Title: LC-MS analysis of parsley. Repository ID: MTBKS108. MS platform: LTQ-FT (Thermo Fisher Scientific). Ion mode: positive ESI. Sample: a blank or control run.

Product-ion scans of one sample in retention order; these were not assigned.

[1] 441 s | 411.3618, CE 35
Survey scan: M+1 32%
data <- data.frame(mass_to_charge = c(135.0125, 156.9805, 173.1322, 175.0695, 183.0234, 190.9811, 203.1122, 267.1982, 271.2002, 349.9826, 353.2910, 364.9716, 370.0571, 383.4638),
  int = c(39.2, 87.5, 27.2, 34.6, 62.3, 54.4, 31.3, 25.7, 100.0, 28.7, 55.7, 30.2, 57.5, 50.2))

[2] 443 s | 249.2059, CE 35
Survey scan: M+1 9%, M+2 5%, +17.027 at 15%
data <- data.frame(mass_to_charge = c(114.9024, 116.9748, 172.9763, 175.0459, 193.0580, 203.1717, 205.0628, 207.9078, 221.1483, 231.0584),
  int = c(35.5, 13.4, 100.0, 7.8, 5.0, 4.9, 3.1, 9.5, 7.2, 14.4))

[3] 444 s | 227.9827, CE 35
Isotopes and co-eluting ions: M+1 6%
data <- data.frame(mass_to_charge = c(186.8492),
  int = c(100.0))

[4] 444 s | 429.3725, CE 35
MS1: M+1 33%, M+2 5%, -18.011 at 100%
data <- data.frame(mass_to_charge = c(157.0521, 158.8934, 163.0026, 173.0008, 175.0950, 234.9161, 247.2093, 257.2207, 289.2711, 303.2894, 315.3685, 341.1234, 383.4431, 411.4049),
  int = c(4.5, 5.4, 3.8, 4.2, 5.8, 5.0, 7.8, 4.8, 7.2, 9.1, 5.0, 7.2, 8.0, 100.0))

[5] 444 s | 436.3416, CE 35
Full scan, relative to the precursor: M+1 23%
data <- data.frame(mass_to_charge = c(283.1413, 325.3880, 346.7592, 350.2470, 365.3173, 391.0442, 392.1079, 409.9876, 412.8708, 419.3664, 428.1568),
  int = c(7.3, 3.9, 4.0, 3.4, 3.4, 19.7, 100.0, 3.4, 3.6, 14.0, 6.2))

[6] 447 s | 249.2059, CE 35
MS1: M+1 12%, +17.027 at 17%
data <- data.frame(mass_to_charge = c(100.9361, 114.8987, 116.9267, 173.0136, 174.9527, 193.0445, 203.0079, 207.9030, 231.0800),
  int = c(4.5, 31.7, 12.7, 100.0, 9.6, 5.1, 5.2, 5.3, 16.3))

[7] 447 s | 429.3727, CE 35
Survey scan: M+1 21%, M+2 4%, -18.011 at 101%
data <- data.frame(mass_to_charge = c(183.1261, 193.1358, 203.0653, 207.2352, 217.2513, 221.2156, 255.1613, 261.3070, 271.0528, 303.2853, 313.1620, 371.2450, 393.4713, 411.4356),
  int = c(4.8, 4.5, 4.7, 3.8, 7.4, 9.8, 6.2, 8.8, 12.3, 9.7, 11.2, 6.1, 18.0, 100.0))

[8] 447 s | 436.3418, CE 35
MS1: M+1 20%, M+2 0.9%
data <- data.frame(mass_to_charge = c(156.8846, 229.1914, 282.9195, 297.1122, 335.1456, 386.8921, 391.3863, 392.2141, 411.6829, 419.3864),
  int = c(4.8, 3.4, 3.4, 3.4, 4.3, 4.0, 50.0, 100.0, 3.2, 15.9))

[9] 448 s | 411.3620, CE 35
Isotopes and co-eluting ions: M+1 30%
data <- data.frame(mass_to_charge = c(130.9222, 159.1563, 165.1697, 177.1583, 187.2247, 205.1919, 255.2051, 260.8570, 286.9710, 297.2850, 311.3419, 368.1756, 385.4559, 398.2461),
  int = c(23.3, 57.6, 22.5, 20.4, 18.6, 27.4, 18.5, 18.7, 38.1, 100.0, 31.9, 23.8, 86.0, 23.2))

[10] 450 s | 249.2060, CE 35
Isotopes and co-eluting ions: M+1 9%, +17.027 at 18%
data <- data.frame(mass_to_charge = c(114.9963, 116.9371, 172.9613, 175.0536, 192.9647, 207.9659, 220.8954, 231.0054),
  int = c(26.3, 16.5, 100.0, 5.3, 4.3, 10.7, 5.0, 15.9))

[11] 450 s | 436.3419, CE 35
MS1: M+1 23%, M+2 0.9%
data <- data.frame(mass_to_charge = c(161.0942, 177.1020, 231.2125, 263.2026, 269.1175, 311.0949, 358.0764, 359.2679, 391.0057, 392.0226, 392.8601, 393.6678, 419.2892, 420.3088),
  int = c(3.7, 6.7, 4.0, 3.7, 4.4, 6.3, 4.1, 3.7, 55.2, 100.0, 14.7, 5.6, 14.8, 4.1))

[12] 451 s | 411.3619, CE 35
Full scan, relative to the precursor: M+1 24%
data <- data.frame(mass_to_charge = c(241.2415, 273.2979, 297.3194, 367.3704, 371.9087, 377.3903, 395.4251),
  int = c(9.1, 6.7, 10.0, 4.1, 4.8, 5.0, 100.0))

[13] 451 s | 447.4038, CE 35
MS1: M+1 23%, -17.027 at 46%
data <- data.frame(mass_to_charge = c(190.9532, 255.0602, 313.0524, 360.6851, 401.2595, 403.1994, 411.6898, 429.4514, 430.3135),
  int = c(5.1, 39.6, 11.5, 12.8, 11.6, 8.1, 7.5, 100.0, 5.1))

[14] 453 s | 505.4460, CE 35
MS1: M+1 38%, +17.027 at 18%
data <- data.frame(mass_to_charge = c(197.1900, 199.2252, 253.1965, 255.0881, 295.1273, 311.3784, 313.2422, 371.1597, 377.8146, 389.1121, 409.3593, 433.0120, 487.1258, 488.1761),
  int = c(39.3, 33.0, 29.9, 100.0, 45.5, 39.2, 33.1, 88.5, 48.8, 42.4, 54.8, 36.3, 94.7, 36.3))

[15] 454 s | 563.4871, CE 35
data <- data.frame(mass_to_charge = c(175.1645, 255.0614, 313.2997, 370.8314, 427.9855, 457.5258, 544.6194, 545.7219),
  int = c(12.8, 15.2, 100.0, 18.9, 23.8, 15.2, 15.2, 65.3))

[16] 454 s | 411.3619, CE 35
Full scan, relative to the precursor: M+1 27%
data <- data.frame(mass_to_charge = c(255.2172, 339.2971, 367.2592, 371.6641, 385.3172, 395.4458, 397.9507),
  int = c(5.0, 5.6, 8.4, 8.8, 3.4, 100.0, 4.7))

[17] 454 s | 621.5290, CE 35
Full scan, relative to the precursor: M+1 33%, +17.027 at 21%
data <- data.frame(mass_to_charge = c(254.9147, 313.0532, 533.7398, 577.5216, 601.1481, 607.0198),
  int = c(100.0, 51.5, 63.4, 49.0, 57.6, 63.4))

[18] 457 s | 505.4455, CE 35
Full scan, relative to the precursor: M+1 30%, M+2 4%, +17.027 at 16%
data <- data.frame(mass_to_charge = c(254.3129, 255.2149, 282.2027, 313.2186, 462.0161, 464.2617, 477.7619, 488.2549, 498.5279),
  int = c(30.8, 100.0, 60.3, 64.9, 25.6, 29.1, 15.0, 23.7, 20.3))

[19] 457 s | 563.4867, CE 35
data <- data.frame(mass_to_charge = c(249.9503, 313.0648, 324.2493, 375.8704, 381.3961, 512.9677, 518.7022, 527.4961, 544.9674, 545.8748),
  int = c(90.6, 99.4, 35.0, 34.9, 31.6, 97.4, 71.1, 31.5, 70.2, 100.0))

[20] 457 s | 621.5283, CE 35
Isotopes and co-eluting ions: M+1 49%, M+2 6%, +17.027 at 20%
data <- data.frame(mass_to_charge = c(313.3118, 313.9973, 369.1000, 413.4996, 459.5169, 550.4770),
  int = c(100.0, 37.9, 41.5, 45.1, 48.4, 45.7))

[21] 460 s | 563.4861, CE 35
data <- data.frame(mass_to_charge = c(255.0038, 313.1316, 324.6895, 329.0020, 370.0216, 371.3697, 488.1678, 532.6091, 535.2510),
  int = c(46.7, 100.0, 14.9, 9.3, 9.3, 22.5, 16.6, 11.6, 8.5))

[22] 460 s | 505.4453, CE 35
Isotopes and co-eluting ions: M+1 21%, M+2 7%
data <- data.frame(mass_to_charge = c(197.2058, 253.3061, 254.9874, 310.2571, 311.7413, 313.1612, 331.1732, 394.6725, 407.2570, 459.0636, 459.9809, 487.7563, 488.7388, 497.0353),
  int = c(26.7, 18.6, 88.3, 14.4, 14.4, 100.0, 25.4, 28.3, 22.6, 18.5, 15.8, 70.9, 18.6, 40.2))

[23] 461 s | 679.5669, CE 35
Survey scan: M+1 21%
data <- data.frame(mass_to_charge = c(252.9941, 291.1548, 312.9068, 486.6951, 661.3538),
  int = c(48.0, 32.7, 48.1, 44.1, 100.0))

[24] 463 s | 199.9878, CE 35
data <- data.frame(mass_to_charge = c(158.8170, 181.9997),
  int = c(100.0, 6.9))

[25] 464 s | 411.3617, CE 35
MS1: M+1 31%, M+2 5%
data <- data.frame(mass_to_charge = c(134.9793, 142.8949, 156.9748, 177.1552, 188.9921, 225.1897, 229.1537, 271.2804, 310.3680, 331.8807, 367.4197, 387.7412, 393.4356, 396.1021),
  int = c(11.8, 10.3, 21.8, 10.4, 9.0, 8.5, 19.5, 15.8, 17.4, 11.2, 10.8, 16.8, 100.0, 14.2))

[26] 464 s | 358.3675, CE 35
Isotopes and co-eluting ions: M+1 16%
data <- data.frame(mass_to_charge = c(106.0375, 217.1922, 227.9612, 296.3703, 298.7415, 314.2938, 314.9917, 316.9686, 322.0135, 323.1390, 325.6552, 337.9019, 341.2025),
  int = c(12.8, 5.3, 5.3, 100.0, 8.4, 15.7, 15.8, 17.3, 13.7, 8.8, 4.3, 8.3, 18.8))

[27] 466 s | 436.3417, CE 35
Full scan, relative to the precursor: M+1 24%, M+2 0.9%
data <- data.frame(mass_to_charge = c(278.9402, 390.4654, 391.1607),
  int = c(3.2, 14.2, 100.0))

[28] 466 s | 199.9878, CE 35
data <- data.frame(mass_to_charge = c(158.9089, 181.9349),
  int = c(100.0, 3.8))

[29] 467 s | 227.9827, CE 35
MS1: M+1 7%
data <- data.frame(mass_to_charge = c(186.8368, 209.1370),
  int = c(100.0, 3.9))

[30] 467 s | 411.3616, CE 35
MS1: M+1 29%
data <- data.frame(mass_to_charge = c(145.0689, 146.1254, 148.9579, 157.0233, 175.1842, 203.2597, 253.2367, 275.2034, 313.3676, 350.1600, 353.3394, 383.4601, 393.4193, 394.0301),
  int = c(8.2, 4.9, 5.8, 21.2, 4.6, 5.1, 9.4, 4.8, 5.4, 4.4, 4.6, 5.4, 100.0, 5.0))

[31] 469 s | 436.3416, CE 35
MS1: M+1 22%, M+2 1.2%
data <- data.frame(mass_to_charge = c(390.9876, 391.7791, 417.3524, 418.2300),
  int = c(100.0, 3.0, 3.3, 3.8))

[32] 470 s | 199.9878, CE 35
data <- data.frame(mass_to_charge = c(158.9072, 182.0377),
  int = c(100.0, 5.6))

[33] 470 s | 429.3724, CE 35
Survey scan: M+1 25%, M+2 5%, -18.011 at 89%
data <- data.frame(mass_to_charge = c(173.0551, 203.1703, 233.2130, 235.1889, 253.3181, 289.2452, 298.9520, 303.3693, 313.3299, 331.3078, 355.1681, 383.3884, 410.3358, 411.4005),
  int = c(5.6, 5.3, 10.1, 9.5, 5.3, 17.0, 5.4, 5.9, 10.1, 6.6, 4.9, 23.3, 8.5, 100.0))

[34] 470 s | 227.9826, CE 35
data <- data.frame(mass_to_charge = c(186.8455, 209.1634),
  int = c(100.0, 3.5))

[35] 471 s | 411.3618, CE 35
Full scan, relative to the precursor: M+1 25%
data <- data.frame(mass_to_charge = c(144.9834, 147.0877, 157.1791, 201.1552, 253.0598, 267.3128, 275.2245, 309.2932, 327.2072, 337.0602, 365.8644, 370.2422, 383.4554, 393.4772),
  int = c(10.7, 8.2, 18.1, 7.6, 8.8, 10.1, 12.3, 8.8, 7.9, 14.6, 11.0, 21.5, 7.8, 100.0))

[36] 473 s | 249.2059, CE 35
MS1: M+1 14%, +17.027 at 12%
data <- data.frame(mass_to_charge = c(101.0205, 114.9291, 117.0454, 173.1005, 175.0184, 193.0895, 203.0760, 207.9142, 220.8871, 231.0254),
  int = c(4.3, 32.0, 8.1, 100.0, 6.0, 5.7, 4.8, 5.0, 3.5, 17.1))

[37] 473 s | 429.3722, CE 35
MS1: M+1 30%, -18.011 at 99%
data <- data.frame(mass_to_charge = c(163.1421, 205.2071, 228.0357, 229.1677, 235.0750, 247.2848, 271.2170, 287.3278, 303.3145, 313.8698, 383.4088, 387.2879, 393.3301, 411.4224),
  int = c(4.1, 4.4, 5.6, 6.4, 5.8, 6.3, 3.5, 5.0, 4.0, 3.9, 14.7, 3.6, 9.4, 100.0))

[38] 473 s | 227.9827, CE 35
data <- data.frame(mass_to_charge = c(186.9379, 209.2489, 210.1107),
  int = c(100.0, 5.2, 3.1))

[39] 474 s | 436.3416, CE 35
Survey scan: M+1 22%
data <- data.frame(mass_to_charge = c(149.9937, 187.8546, 253.1209, 261.1333, 273.2874, 283.2676, 285.2717, 301.2107, 360.2196, 376.4052, 390.9439, 392.0542, 418.4919, 419.3997),
  int = c(7.9, 6.2, 6.2, 5.7, 7.9, 11.0, 3.6, 4.0, 3.6, 4.5, 55.9, 100.0, 5.9, 41.6))

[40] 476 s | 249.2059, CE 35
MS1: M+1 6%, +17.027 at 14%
data <- data.frame(mass_to_charge = c(114.9211, 116.9485, 161.0242, 173.0272, 175.0007, 192.8062, 203.1453, 207.9550, 208.9284, 221.0955, 231.0497),
  int = c(28.9, 7.8, 3.8, 100.0, 8.8, 4.6, 3.1, 3.6, 4.1, 6.5, 19.4))

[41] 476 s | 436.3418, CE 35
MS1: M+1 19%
data <- data.frame(mass_to_charge = c(261.1321, 299.0609, 333.1443, 377.3742, 389.2860, 391.1198, 392.0699, 396.4222, 405.4628, 419.3344, 420.0840),
  int = c(4.4, 4.1, 4.4, 3.1, 4.4, 65.8, 100.0, 3.1, 3.1, 32.7, 13.7))

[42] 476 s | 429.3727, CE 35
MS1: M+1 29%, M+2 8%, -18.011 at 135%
data <- data.frame(mass_to_charge = c(147.0144, 153.0007, 203.2244, 235.0998, 247.2739, 249.2286, 271.3117, 299.3141, 313.3806, 315.2882, 323.2480, 356.8056, 383.1791, 411.3857),
  int = c(3.8, 3.6, 6.2, 9.8, 4.7, 4.0, 12.3, 3.8, 3.7, 11.5, 5.0, 3.4, 5.0, 100.0))

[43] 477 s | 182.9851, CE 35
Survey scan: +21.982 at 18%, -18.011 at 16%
data <- data.frame(mass_to_charge = c(141.8305),
  int = c(100.0))

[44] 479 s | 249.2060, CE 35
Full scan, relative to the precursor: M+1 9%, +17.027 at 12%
data <- data.frame(mass_to_charge = c(100.8799, 114.8971, 116.9221, 173.0446, 174.9907, 193.1057, 203.2345, 204.9806, 207.8769, 221.1133, 230.9595),
  int = c(6.0, 38.3, 9.9, 100.0, 4.1, 4.7, 4.6, 4.3, 6.4, 3.6, 18.1))

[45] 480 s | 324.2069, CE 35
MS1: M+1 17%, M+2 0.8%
data <- data.frame(mass_to_charge = c(212.0194, 268.1342, 269.1433),
  int = c(3.5, 100.0, 53.5))

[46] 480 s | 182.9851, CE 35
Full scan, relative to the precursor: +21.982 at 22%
data <- data.frame(mass_to_charge = c(141.8382),
  int = c(100.0))

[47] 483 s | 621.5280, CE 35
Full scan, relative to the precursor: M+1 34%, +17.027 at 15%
data <- data.frame(mass_to_charge = c(255.1224, 313.0029, 371.0962, 563.0196, 593.1694, 603.1647),
  int = c(17.2, 100.0, 58.8, 33.6, 52.8, 49.9))

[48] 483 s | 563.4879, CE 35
data <- data.frame(mass_to_charge = c(175.0318, 254.9444, 275.2615, 312.9935, 329.2189, 367.2917, 370.9585, 412.2516, 436.6593, 441.0108, 448.9158, 516.5222, 545.4590),
  int = c(18.1, 38.2, 10.0, 100.0, 20.7, 14.7, 30.6, 17.3, 16.0, 12.4, 19.6, 16.0, 51.0))

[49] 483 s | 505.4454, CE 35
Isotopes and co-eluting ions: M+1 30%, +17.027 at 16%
data <- data.frame(mass_to_charge = c(196.8136, 254.8224, 305.2960, 306.2859, 312.8049, 371.1215, 392.2728, 447.2574),
  int = c(8.3, 19.7, 13.9, 19.4, 100.0, 11.7, 19.7, 17.3))

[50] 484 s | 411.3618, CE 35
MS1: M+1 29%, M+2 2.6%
data <- data.frame(mass_to_charge = c(185.1864, 191.0257, 192.8452, 229.2210, 254.2570, 255.2304, 267.2759, 297.3118, 301.2002, 311.7812, 336.2264, 339.2617, 377.3664, 385.4488),
  int = c(30.2, 13.8, 17.7, 23.2, 12.9, 13.8, 29.2, 40.0, 100.0, 26.9, 21.3, 48.2, 16.5, 27.7))

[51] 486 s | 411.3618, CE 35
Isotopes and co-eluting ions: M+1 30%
data <- data.frame(mass_to_charge = c(227.0308, 273.3096, 297.2680, 301.2380, 323.3995, 343.1631, 385.2588, 395.3962),
  int = c(4.3, 5.3, 5.4, 8.3, 4.7, 3.8, 5.2, 100.0))

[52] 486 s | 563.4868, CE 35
data <- data.frame(mass_to_charge = c(174.9924, 312.3401, 312.9916, 389.3866, 447.2471, 456.4890, 465.2750, 482.8627, 517.4467, 520.8784, 535.0137, 544.5593, 546.1083, 554.9477),
  int = c(38.5, 52.1, 100.0, 40.3, 31.4, 38.6, 40.4, 45.7, 33.3, 43.2, 49.8, 63.9, 26.8, 71.2))

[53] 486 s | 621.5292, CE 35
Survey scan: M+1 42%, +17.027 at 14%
data <- data.frame(mass_to_charge = c(255.2314, 312.2386, 558.3734, 592.7545, 603.3414),
  int = c(27.6, 92.7, 100.0, 24.6, 42.4))

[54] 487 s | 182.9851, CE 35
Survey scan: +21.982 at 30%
data <- data.frame(mass_to_charge = c(141.8437),
  int = c(100.0))

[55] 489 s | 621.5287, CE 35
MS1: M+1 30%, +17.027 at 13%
data <- data.frame(mass_to_charge = c(193.0834, 232.8572, 253.1823, 323.1827, 370.2599, 411.0576, 575.3408, 608.2509),
  int = c(69.9, 94.5, 69.9, 81.3, 100.0, 99.3, 94.6, 83.0))

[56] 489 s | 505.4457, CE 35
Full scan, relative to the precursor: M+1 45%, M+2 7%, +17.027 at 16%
data <- data.frame(mass_to_charge = c(232.9537, 301.2319, 311.6716, 313.1772, 370.9484, 425.5095, 433.3334, 446.3451, 463.9554, 470.3773, 487.3865, 496.4311),
  int = c(5.3, 13.0, 13.2, 100.0, 21.3, 8.9, 11.0, 9.6, 22.5, 8.9, 34.1, 13.9))

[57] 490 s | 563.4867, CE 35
data <- data.frame(mass_to_charge = c(213.0476, 234.2367, 255.0003, 312.9366, 369.9436, 463.9441, 476.1680, 522.4896, 545.6208),
  int = c(36.1, 23.0, 41.4, 100.0, 18.5, 21.5, 42.2, 21.2, 45.9))

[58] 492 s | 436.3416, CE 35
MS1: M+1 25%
data <- data.frame(mass_to_charge = c(148.9941, 390.3665, 391.0362),
  int = c(4.4, 6.5, 100.0))

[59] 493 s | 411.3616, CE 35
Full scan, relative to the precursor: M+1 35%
data <- data.frame(mass_to_charge = c(143.0650, 145.0915, 149.1238, 163.1120, 201.1462, 213.1621, 225.1672, 243.2630, 253.1011, 271.2000, 309.3743, 369.9111, 382.8852, 393.3322),
  int = c(8.3, 7.0, 10.5, 12.9, 7.0, 9.6, 16.5, 12.5, 8.5, 8.7, 9.5, 11.4, 11.7, 100.0))

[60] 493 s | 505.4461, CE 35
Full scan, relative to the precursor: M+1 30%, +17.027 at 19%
data <- data.frame(mass_to_charge = c(254.2268, 254.9632, 287.2740, 310.2933, 313.0300, 325.2583, 436.7004, 442.2595, 446.1885, 487.3545, 488.4955),
  int = c(11.5, 27.9, 22.8, 31.3, 100.0, 16.0, 21.1, 17.7, 17.7, 40.0, 17.7))
